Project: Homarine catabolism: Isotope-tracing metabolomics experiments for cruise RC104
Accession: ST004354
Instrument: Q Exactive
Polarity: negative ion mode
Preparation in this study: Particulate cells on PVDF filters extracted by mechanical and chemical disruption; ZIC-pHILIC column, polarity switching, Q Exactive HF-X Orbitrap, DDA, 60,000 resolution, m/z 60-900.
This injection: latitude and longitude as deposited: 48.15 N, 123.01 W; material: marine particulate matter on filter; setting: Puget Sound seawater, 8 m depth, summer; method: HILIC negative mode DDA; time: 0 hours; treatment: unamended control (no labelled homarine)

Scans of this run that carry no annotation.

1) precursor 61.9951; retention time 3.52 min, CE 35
60.992 1, 61.987 100, 61.995 37

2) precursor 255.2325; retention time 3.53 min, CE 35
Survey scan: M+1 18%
255.233 100

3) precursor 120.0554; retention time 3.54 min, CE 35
61.083 1, 61.987 4, 62.025 1, 65.013 2, 65.997 1, 79.029 5, 79.956 2, 93.008 1, 93.045 1, 120.056 100

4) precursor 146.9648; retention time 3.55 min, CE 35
61.987 100, 65.013 2, 82.040 2, 105.045 6, 106.040 3, 119.024 3, 120.055 4

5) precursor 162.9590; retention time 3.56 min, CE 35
56.995 100, 61.987 5, 82.040 10, 95.060 5, 120.055 6, 121.051 46, 122.966 43, 136.051 8, 140.977 31, 162.959 9

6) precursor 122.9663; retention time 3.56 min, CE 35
56.995 40, 58.029 18, 59.984 11, 64.018 14, 79.956 17, 81.045 100, 82.029 32, 82.953 9, 86.953 8, 96.044 13

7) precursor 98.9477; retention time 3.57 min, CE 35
75.894 1, 82.953 3, 98.948 100

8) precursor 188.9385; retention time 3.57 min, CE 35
56.995 96, 59.984 13, 82.953 15, 106.040 5, 146.041 2, 147.067 6, 148.051 2, 162.067 3, 162.959 4, 188.939 100

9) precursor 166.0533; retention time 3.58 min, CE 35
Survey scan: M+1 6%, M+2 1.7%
79.956 48, 80.964 4, 166.054 100

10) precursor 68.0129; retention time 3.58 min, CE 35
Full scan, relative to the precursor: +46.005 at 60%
50.002 35, 50.575 1, 65.997 2, 68.013 100

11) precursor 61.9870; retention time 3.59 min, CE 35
60.992 1, 61.987 100, 61.995 37

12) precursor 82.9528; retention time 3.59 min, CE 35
66.958 5, 82.953 100

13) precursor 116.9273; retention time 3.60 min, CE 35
73.028 1, 90.009 1, 99.925 20, 116.927 100

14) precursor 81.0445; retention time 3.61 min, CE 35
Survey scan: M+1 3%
64.018 6, 65.013 19, 81.045 100

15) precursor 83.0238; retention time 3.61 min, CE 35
66.958 28, 83.024 100

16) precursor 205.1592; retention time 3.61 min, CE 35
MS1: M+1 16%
56.995 7, 59.984 2, 166.053 4, 189.128 1, 205.159 100

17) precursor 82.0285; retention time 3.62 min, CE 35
64.018 6, 65.997 11, 66.009 11, 66.017 2, 66.958 10, 71.935 2, 82.029 100

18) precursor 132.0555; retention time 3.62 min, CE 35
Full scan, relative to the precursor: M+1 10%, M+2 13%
64.018 6, 65.013 17, 67.029 63, 77.013 6, 81.045 20, 91.029 100, 93.000 5, 94.979 10, 105.045 29, 132.056 81

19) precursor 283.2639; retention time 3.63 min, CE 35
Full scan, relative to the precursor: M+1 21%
283.264 100

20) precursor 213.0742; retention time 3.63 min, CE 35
63.961 10, 64.969 20, 92.049 3, 93.053 3, 136.043 3, 141.000 3, 142.004 5, 147.100 7, 149.115 11, 213.078 100

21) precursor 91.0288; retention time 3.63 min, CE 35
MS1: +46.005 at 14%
50.002 21, 59.966 3, 64.005 1, 64.018 5, 65.013 2, 74.990 15, 75.961 3, 89.066 1, 91.029 100

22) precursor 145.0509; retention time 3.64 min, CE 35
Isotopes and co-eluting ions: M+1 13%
77.013 7, 99.080 5, 100.925 13, 118.040 100, 124.082 6, 145.051 45

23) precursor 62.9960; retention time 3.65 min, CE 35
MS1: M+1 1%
62.996 100

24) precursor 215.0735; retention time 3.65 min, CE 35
65.957 11, 66.965 22, 93.053 4, 138.038 3, 142.996 3, 144.000 5, 144.008 4, 147.100 7, 149.115 12, 215.074 100

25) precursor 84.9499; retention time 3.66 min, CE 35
68.955 5, 84.950 100

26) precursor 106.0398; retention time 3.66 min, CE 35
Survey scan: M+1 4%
59.995 2, 64.018 12, 65.013 15, 71.891 1, 100.013 1, 106.040 100

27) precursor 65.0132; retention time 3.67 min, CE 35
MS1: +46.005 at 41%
64.005 1, 64.969 1, 65.013 100

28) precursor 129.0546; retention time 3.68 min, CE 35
53.023 64, 59.012 88, 63.021 68, 67.964 81, 129.055 100

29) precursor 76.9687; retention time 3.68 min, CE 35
59.966 3, 59.984 4, 76.969 100

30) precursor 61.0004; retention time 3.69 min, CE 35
60.992 100

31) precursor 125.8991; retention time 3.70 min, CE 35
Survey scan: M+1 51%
53.919 3, 96.045 3, 103.894 4, 125.899 100

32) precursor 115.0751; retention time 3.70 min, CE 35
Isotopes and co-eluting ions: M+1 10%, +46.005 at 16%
70.081 5, 71.013 10, 71.049 8, 73.040 17, 97.930 23, 115.075 100

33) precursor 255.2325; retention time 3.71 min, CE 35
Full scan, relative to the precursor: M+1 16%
255.233 100

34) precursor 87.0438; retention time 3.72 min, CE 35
53.567 1, 69.459 2, 72.511 2, 74.514 1, 79.324 1, 83.059 1, 87.044 100

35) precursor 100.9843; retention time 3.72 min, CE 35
56.994 100, 58.029 58, 60.992 74, 74.992 59, 84.950 34

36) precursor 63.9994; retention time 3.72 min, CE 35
51.962 3, 63.999 100

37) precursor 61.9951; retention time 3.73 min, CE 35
60.992 1, 61.987 100, 61.995 35

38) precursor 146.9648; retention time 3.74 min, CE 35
61.987 100, 65.013 3, 105.045 5, 106.040 2, 119.024 2

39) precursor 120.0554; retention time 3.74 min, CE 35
61.987 3, 65.013 4, 71.990 1, 72.045 1, 79.029 4, 96.078 1, 97.122 1, 103.958 1, 103.984 1, 120.056 100

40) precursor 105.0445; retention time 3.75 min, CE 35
59.971 2, 64.018 28, 65.013 7, 74.969 2, 78.033 3, 83.997 2, 105.045 100

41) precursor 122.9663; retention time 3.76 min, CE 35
56.995 29, 58.029 16, 59.984 6, 64.018 15, 65.013 12, 79.956 18, 81.045 100, 82.029 24, 82.953 6, 96.044 9

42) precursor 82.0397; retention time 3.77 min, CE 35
64.018 4, 65.997 9, 66.008 9, 66.017 3, 66.958 8, 67.914 2, 76.008 2, 82.040 100

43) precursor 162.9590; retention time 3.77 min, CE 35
56.995 100, 65.013 5, 82.040 12, 120.043 5, 120.056 4, 121.051 49, 122.966 47, 136.051 10, 140.977 28, 162.959 7

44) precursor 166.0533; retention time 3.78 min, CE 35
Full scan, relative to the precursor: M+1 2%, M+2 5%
79.956 47, 80.964 4, 166.053 100

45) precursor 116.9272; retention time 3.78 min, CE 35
73.028 1, 90.008 1, 99.925 20, 116.927 100

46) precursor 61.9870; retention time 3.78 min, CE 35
60.992 1, 61.987 100, 61.995 36

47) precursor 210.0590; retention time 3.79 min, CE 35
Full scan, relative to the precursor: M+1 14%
63.961 16, 64.969 15, 92.049 7, 93.033 2, 141.001 73, 146.097 2, 156.012 63, 156.056 2, 183.067 7, 210.059 100

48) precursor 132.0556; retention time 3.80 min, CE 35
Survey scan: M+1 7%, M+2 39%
64.018 8, 65.013 16, 67.029 66, 77.013 4, 81.045 22, 91.029 100, 93.000 7, 98.117 4, 105.045 35, 132.056 84

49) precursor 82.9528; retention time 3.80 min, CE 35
66.958 5, 82.953 100

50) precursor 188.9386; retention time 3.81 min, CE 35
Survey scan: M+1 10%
56.995 96, 59.984 16, 65.013 3, 82.040 4, 82.953 12, 102.055 3, 106.040 6, 147.067 8, 162.960 4, 188.939 100

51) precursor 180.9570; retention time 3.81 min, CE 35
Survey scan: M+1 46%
74.993 100, 75.993 3, 78.958 4, 80.915 3, 83.048 2, 95.975 4, 137.023 6, 140.965 39, 158.975 14, 180.957 4

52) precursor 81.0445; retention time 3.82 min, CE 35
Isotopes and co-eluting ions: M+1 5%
64.018 5, 65.013 19, 81.045 100

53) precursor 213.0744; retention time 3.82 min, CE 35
63.961 9, 64.969 21, 92.049 3, 93.053 3, 136.043 3, 141.000 3, 142.004 5, 147.100 8, 149.115 12, 213.078 100

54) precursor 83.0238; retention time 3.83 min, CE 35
66.958 33, 83.024 100

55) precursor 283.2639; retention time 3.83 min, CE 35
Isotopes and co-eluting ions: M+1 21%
283.264 100

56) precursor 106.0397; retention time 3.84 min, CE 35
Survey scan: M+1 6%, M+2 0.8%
59.995 1, 64.018 11, 65.013 15, 79.029 1, 106.040 100

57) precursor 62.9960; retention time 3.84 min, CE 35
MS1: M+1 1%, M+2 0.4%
60.992 1, 62.996 100

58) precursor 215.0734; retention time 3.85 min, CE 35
65.957 12, 66.965 24, 93.053 3, 138.039 3, 142.996 4, 144.000 5, 144.008 6, 147.100 9, 149.115 13, 215.074 100

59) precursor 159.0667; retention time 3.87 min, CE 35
65.013 34, 78.918 100, 91.029 12, 93.053 12, 106.040 26, 118.040 22, 118.941 12, 119.048 12, 132.056 37, 159.066 57

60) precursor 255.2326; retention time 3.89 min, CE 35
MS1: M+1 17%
255.233 100

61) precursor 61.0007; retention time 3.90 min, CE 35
60.992 100

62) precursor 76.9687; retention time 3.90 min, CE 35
59.966 3, 59.984 3, 76.969 100

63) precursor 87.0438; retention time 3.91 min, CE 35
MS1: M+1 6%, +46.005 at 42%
62.038 1, 68.053 2, 72.913 2, 73.024 2, 87.044 100

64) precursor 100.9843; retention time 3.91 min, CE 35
56.995 100, 58.029 25, 60.992 54, 74.993 84, 84.950 40

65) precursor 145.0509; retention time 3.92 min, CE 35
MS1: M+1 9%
71.889 8, 77.013 11, 81.033 16, 83.013 10, 99.044 23, 100.925 16, 118.040 100, 126.904 7, 141.034 7, 145.051 45

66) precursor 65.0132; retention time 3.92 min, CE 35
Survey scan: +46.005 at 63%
63.961 1, 64.005 3, 64.969 2, 65.013 100

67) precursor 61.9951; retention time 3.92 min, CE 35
60.992 1, 61.987 100, 61.995 34

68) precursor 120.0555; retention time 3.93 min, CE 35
61.987 4, 65.013 4, 65.997 2, 79.029 3, 105.032 2, 120.056 100

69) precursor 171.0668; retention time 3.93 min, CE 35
65.013 32, 96.959 63, 105.045 26, 109.028 21, 109.065 22, 127.075 40, 130.040 25, 144.056 33, 153.018 23, 171.067 100

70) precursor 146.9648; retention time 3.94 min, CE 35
61.987 100, 65.013 3, 105.045 5, 119.024 3

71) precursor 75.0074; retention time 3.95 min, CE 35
54.274 3, 59.966 19, 62.127 3, 63.984 3, 66.834 3, 72.628 3, 72.992 4, 75.008 100

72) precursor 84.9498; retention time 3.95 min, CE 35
68.955 6, 84.950 100

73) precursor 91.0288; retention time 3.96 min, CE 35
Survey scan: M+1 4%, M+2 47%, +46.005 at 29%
50.002 22, 59.966 2, 64.018 4, 65.013 3, 74.990 26, 75.961 4, 86.971 1, 91.029 100

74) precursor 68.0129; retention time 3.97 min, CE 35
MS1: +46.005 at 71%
50.002 35, 51.754 1, 58.505 1, 65.997 3, 68.013 100

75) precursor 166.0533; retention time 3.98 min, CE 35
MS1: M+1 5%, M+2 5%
79.956 46, 80.964 4, 166.054 100

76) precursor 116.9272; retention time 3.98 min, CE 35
90.009 1, 99.925 19, 116.927 100

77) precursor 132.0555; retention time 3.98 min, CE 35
64.018 7, 65.013 22, 67.029 71, 77.013 12, 78.064 6, 81.044 21, 91.029 100, 93.000 12, 105.045 29, 132.056 88

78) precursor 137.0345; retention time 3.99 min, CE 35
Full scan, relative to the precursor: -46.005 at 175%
59.009 4, 64.969 8, 65.997 10, 79.956 33, 92.067 3, 93.045 100, 137.035 29

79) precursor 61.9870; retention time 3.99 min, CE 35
60.992 1, 61.987 100, 61.995 37

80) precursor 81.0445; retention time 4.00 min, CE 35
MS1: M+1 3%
54.977 1, 64.018 6, 65.013 21, 81.045 100

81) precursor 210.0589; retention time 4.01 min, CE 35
63.961 15, 64.969 15, 91.041 2, 92.049 10, 141.001 79, 146.097 3, 156.011 62, 156.056 2, 183.067 7, 210.059 100

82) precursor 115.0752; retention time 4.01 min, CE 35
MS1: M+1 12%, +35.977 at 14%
58.894 5, 66.014 6, 71.013 7, 71.049 20, 73.039 21, 97.028 6, 97.930 25, 104.952 5, 115.075 100

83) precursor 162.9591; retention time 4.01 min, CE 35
56.995 100, 61.987 5, 82.040 7, 119.049 3, 121.051 34, 122.966 37, 135.044 3, 136.050 7, 140.977 30, 162.959 11

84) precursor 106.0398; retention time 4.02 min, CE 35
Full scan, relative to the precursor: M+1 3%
59.995 1, 64.018 11, 65.013 15, 72.917 1, 79.029 1, 106.040 100

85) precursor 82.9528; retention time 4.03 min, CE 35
66.958 6, 82.953 100

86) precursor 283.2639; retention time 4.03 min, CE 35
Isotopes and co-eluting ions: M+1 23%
218.277 1, 283.264 100

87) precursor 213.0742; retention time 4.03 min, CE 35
63.961 10, 64.969 21, 92.049 3, 93.053 4, 136.043 3, 141.001 4, 142.004 5, 147.100 8, 149.115 11, 213.078 100

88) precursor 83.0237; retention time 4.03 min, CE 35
66.958 28, 83.024 100

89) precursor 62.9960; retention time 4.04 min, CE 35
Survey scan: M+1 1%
62.996 100

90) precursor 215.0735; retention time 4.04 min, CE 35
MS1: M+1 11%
65.957 10, 66.965 22, 92.049 3, 93.053 4, 142.996 4, 144.000 5, 144.008 5, 147.100 9, 149.116 12, 215.074 100

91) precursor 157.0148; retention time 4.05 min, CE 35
65.013 5, 74.993 6, 78.972 6, 79.980 5, 90.970 24, 92.049 16, 93.053 59, 115.029 5, 130.040 18, 157.015 100

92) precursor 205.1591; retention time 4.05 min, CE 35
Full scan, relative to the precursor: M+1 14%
56.995 7, 59.984 2, 72.968 1, 166.053 4, 189.128 1, 205.159 100

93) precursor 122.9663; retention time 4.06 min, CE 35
54.060 6, 56.995 29, 58.029 27, 59.984 11, 64.018 10, 65.013 13, 81.045 100, 81.877 8, 82.029 35

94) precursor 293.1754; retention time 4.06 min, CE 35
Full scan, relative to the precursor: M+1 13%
61.987 5, 71.013 8, 79.956 3, 96.959 2, 146.965 2, 192.115 5, 220.146 41, 221.154 100, 236.105 79, 293.178 26

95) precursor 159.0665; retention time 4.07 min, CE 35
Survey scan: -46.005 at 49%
61.987 9, 65.013 23, 78.918 100, 93.053 9, 106.040 23, 115.075 13, 118.040 11, 118.941 11, 132.055 24, 159.067 32

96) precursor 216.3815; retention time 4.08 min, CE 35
65.957 17, 66.965 15, 68.964 15, 68.969 11, 92.049 13, 124.003 8, 144.008 100, 145.012 13, 150.119 10, 187.108 25

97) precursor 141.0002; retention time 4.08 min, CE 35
63.961 37, 66.070 5, 74.993 100, 76.002 6, 93.033 10, 110.993 4, 141.001 24

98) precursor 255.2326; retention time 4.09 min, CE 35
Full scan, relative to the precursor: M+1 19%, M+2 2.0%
255.233 100

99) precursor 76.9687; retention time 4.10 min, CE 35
59.966 3, 59.984 4, 76.969 100

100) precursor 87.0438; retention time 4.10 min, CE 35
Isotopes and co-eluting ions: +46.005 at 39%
75.900 2, 75.916 2, 87.044 100
